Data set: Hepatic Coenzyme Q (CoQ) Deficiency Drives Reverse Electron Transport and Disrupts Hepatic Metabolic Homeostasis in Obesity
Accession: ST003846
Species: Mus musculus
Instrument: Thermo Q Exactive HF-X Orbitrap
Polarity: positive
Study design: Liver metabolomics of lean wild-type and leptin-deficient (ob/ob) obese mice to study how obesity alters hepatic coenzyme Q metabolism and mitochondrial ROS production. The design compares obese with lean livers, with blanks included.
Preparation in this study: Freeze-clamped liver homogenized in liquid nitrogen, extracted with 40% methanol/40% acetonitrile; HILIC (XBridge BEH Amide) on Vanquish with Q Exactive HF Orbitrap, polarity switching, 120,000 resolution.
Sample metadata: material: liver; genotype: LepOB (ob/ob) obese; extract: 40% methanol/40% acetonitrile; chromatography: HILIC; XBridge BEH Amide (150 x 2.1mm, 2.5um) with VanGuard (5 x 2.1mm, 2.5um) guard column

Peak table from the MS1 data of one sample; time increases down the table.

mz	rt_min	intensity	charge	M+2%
360.147	10.74	1.7e4	-	-
296.918	10.74	1.7e4	-	-
164.074	10.79	1.2e5	-	-
102.055	10.79	8.6e4	-	-
392.907	10.81	1.7e4	-	-
327.596	10.83	3.3e4	-	-
124.087	10.88	5.5e4	-	-
154.134	10.88	1.6e4	-	-
250.094	10.93	4.2e4	-	-
261.110	10.96	2.4e4	-	-
400.148	10.98	9.3e4	-	-
401.141	11.01	2.1e4	-	-
298.097	11.04	2.0e4	-	-
689.212	11.06	1.5e4	-	-
179.035	11.11	4.0e4	-	-
274.910	11.14	5.7e4	-	-
129.052	11.14	4.4e4	-	-
249.063	11.16	1.9e4	-	-
654.186	11.16	1.5e4	-	-
234.918	11.18	1.7e5	-	-
268.893	11.18	6.5e4	-	-
350.896	11.18	3.0e4	-	-
340.882	11.20	2.2e4	-	-
416.868	11.20	1.8e4	-	-
252.940	11.20	1.7e4	-	-
318.900	11.23	2.7e4	-	-
357.123	11.23	1.5e4	-	-
744.083	11.25	7.0e4	1	-
374.858	11.35	2.0e4	-	-
168.946	11.37	9.5e4	-	-
144.951	11.40	2.8e4	-	-
241.156	11.42	1.5e4	-	-
153.101	11.42	1.5e4	-	-
145.015	11.44	2.6e4	-	-
196.181	11.44	2.0e4	-	-
211.181	11.44	1.6e4	-	-
529.985	11.47	5.0e4	-	-
545.950	11.47	1.9e4	-	-
529.973	11.47	1.6e4	-	-
567.932	11.49	2.9e4	-	-
589.914	11.49	2.0e4	-	-
551.967	11.51	1.8e4	-	-
318.202	11.54	2.9e4	-	-
250.892	11.58	1.8e4	-	-
144.951	11.65	2.3e4	-	-
425.045	11.75	2.6e4	-	-
334.865	11.78	1.9e4	-	-
308.886	11.96	2.2e4	-	-
227.116	12.01	2.0e4	-	-
203.150	12.07	1.9e5	1	-
375.224	12.07	1.8e4	-	-
144.063	12.12	2.4e4	-	-
484.976	12.38	1.9e4	-	-
211.192	12.40	2.2e4	-	-
274.013	12.42	3.9e4	-	-
279.686	12.47	2.2e4	2	-
115.955	12.47	2.0e4	-	-
302.869	12.47	1.5e4	-	-
272.018	12.50	8.9e4	1	-
195.075	12.50	1.5e4	-	-
241.156	12.50	1.5e4	-	-
156.981	12.52	3.3e4	-	-
196.154	12.55	1.7e4	-	-
284.207	12.55	1.6e4	-	-
310.904	12.57	5.1e4	-	-
484.277	12.57	4.6e4	-	-
302.974	12.57	4.6e4	-	-
195.173	12.57	1.7e4	-	-
140.032	12.62	1.7e4	-	-
344.985	12.65	2.5e4	-	-
159.970	12.65	1.9e4	-	-
175.985	12.65	1.9e4	-	-
189.135	12.67	4.6e4	-	-
70.066	12.70	3.1e4	-	-
182.024	12.70	1.6e4	-	-
118.123	12.70	1.5e4	-	-
199.001	12.72	6.2e4	-	-
155.079	12.72	5.3e4	-	-
146.165	12.72	2.3e4	-	-
368.946	12.72	2.3e4	-	-
386.890	12.72	2.0e4	-	-
279.942	12.72	1.8e4	-	-
326.935	12.74	2.9e4	-	-
296.957	12.74	2.8e4	-	-
362.929	12.74	2.7e4	-	-
297.991	12.74	1.8e4	-	-
263.911	12.74	1.6e4	-	-
255.981	12.77	1.9e4	-	-
378.960	12.77	1.9e4	-	-
140.999	12.77	1.6e4	-	-
402.921	12.77	1.6e4	-	-
244.932	12.80	9.9e4	-	-
138.055	12.80	1.6e4	-	-
157.029	12.80	1.6e4	-	-
113.108	12.82	8.8e4	-	-
188.140	12.82	4.3e4	-	-
144.951	12.82	3.2e4	-	-
95.061	12.82	2.3e4	-	-
157.074	12.84	2.9e4	-	-
338.968	12.84	1.9e4	-	-
120.983	12.84	1.6e4	-	-
136.062	12.87	7.3e4	-	-
170.093	12.87	5.0e4	-	-
145.014	12.87	3.9e4	-	-
115.123	12.87	2.4e4	-	-
93.045	12.87	1.9e4	-	-
158.165	12.87	1.5e4	-	-
178.059	12.90	7.1e4	-	-
108.056	12.90	2.5e4	-	-
111.056	12.92	2.4e4	-	-
164.921	12.95	2.8e4	-	-
130.098	12.95	1.6e4	-	-
228.196	12.95	1.5e4	-	-
260.172	12.97	2.4e4	-	-
242.907	12.97	1.7e4	-	-
143.118	13.02	3.2e4	-	-
220.926	13.02	2.6e4	-	-
161.129	13.04	6.4e4	-	-
126.092	13.04	4.2e4	-	-
428.037	13.04	2.9e4	-	-
309.166	13.04	1.5e4	-	-
158.081	13.07	1.8e4	-	-
193.132	13.17	1.6e4	-	-
123.595	13.22	1.4e5	-	-
247.179	13.22	6.1e4	-	-
229.155	13.22	1.7e4	-	-
87.092	13.22	1.5e4	-	-
268.163	13.25	3.0e4	-	-
145.014	13.54	2.7e4	-	-
144.102	13.57	1.1e5	-	-
144.950	13.59	3.0e4	-	-
225.052	13.62	2.5e4	-	-
245.081	13.62	2.2e4	-	-
72.082	13.62	1.9e4	-	-
297.041	13.62	1.8e4	-	-
191.077	13.64	7.2e4	-	-
226.086	13.64	2.2e4	-	-
267.063	13.64	1.7e4	-	-
291.024	13.67	1.6e4	-	-
148.110	13.67	1.5e4	-	-
145.014	13.69	2.9e4	-	-
231.069	13.69	2.2e4	-	-
199.132	13.72	1.8e4	-	-
144.951	13.76	2.2e4	-	-
214.647	13.87	3.2e4	-	-
357.250	13.89	7.2e4	1	-
260.197	13.89	1.6e4	-	-
179.129	13.94	7.7e4	-	-
293.205	13.94	3.6e4	-	-
193.144	13.98	1.6e4	-	-
360.148	14.03	1.7e4	-	-
114.114	14.06	1.5e4	-	-
156.962	14.10	1.5e4	-	-
144.951	14.22	2.1e4	-	-
136.950	14.31	1.8e4	-	-
399.347	14.37	1.5e4	-	-
220.971	14.39	1.5e5	-	-
369.250	14.39	2.3e4	-	-
222.893	14.39	1.9e4	-	-
316.905	14.39	1.5e4	-	-
346.233	14.41	1.5e4	-	-
111.040	14.43	1.6e4	-	-
170.097	14.46	1.5e4	-	-
178.123	14.48	1.5e5	-	-
151.626	14.48	6.1e4	-	-
145.014	14.48	2.8e4	-	-
185.129	14.48	2.5e4	-	-
255.157	14.48	2.2e4	-	-
251.056	14.48	1.8e4	-	-
294.218	14.48	1.5e4	-	-
316.188	14.50	2.3e4	-	-
326.844	14.50	1.5e4	-	-
286.943	14.53	4.4e4	-	-
189.998	14.53	1.6e4	-	-
123.041	14.53	1.6e4	-	-
202.922	14.55	1.4e5	-	-
179.036	14.55	3.3e4	-	-
178.961	14.55	2.4e4	-	-
162.929	14.57	1.1e5	-	-
178.036	14.57	1.7e4	-	-
241.156	14.57	1.6e4	-	-
138.092	14.60	1.6e4	-	-
145.015	14.67	2.5e4	-	-
250.941	14.67	1.5e4	-	-
302.869	14.70	2.6e4	-	-
302.144	14.72	2.5e4	-	-
157.084	14.74	2.3e4	-	-
381.298	14.77	4.5e4	-	-
308.886	14.77	1.5e4	-	-
115.089	14.79	1.6e4	-	-
211.181	14.82	1.6e4	-	-
292.127	14.84	1.6e4	-	-
163.123	14.87	2.8e4	-	-
94.066	14.89	1.5e4	-	-
181.974	14.91	1.6e4	-	-
144.951	14.93	2.2e4	-	-
123.041	14.93	1.8e4	-	-
102.034	14.98	1.9e4	-	-
274.894	15.03	1.8e4	-	-
206.067	15.03	1.5e4	-	-
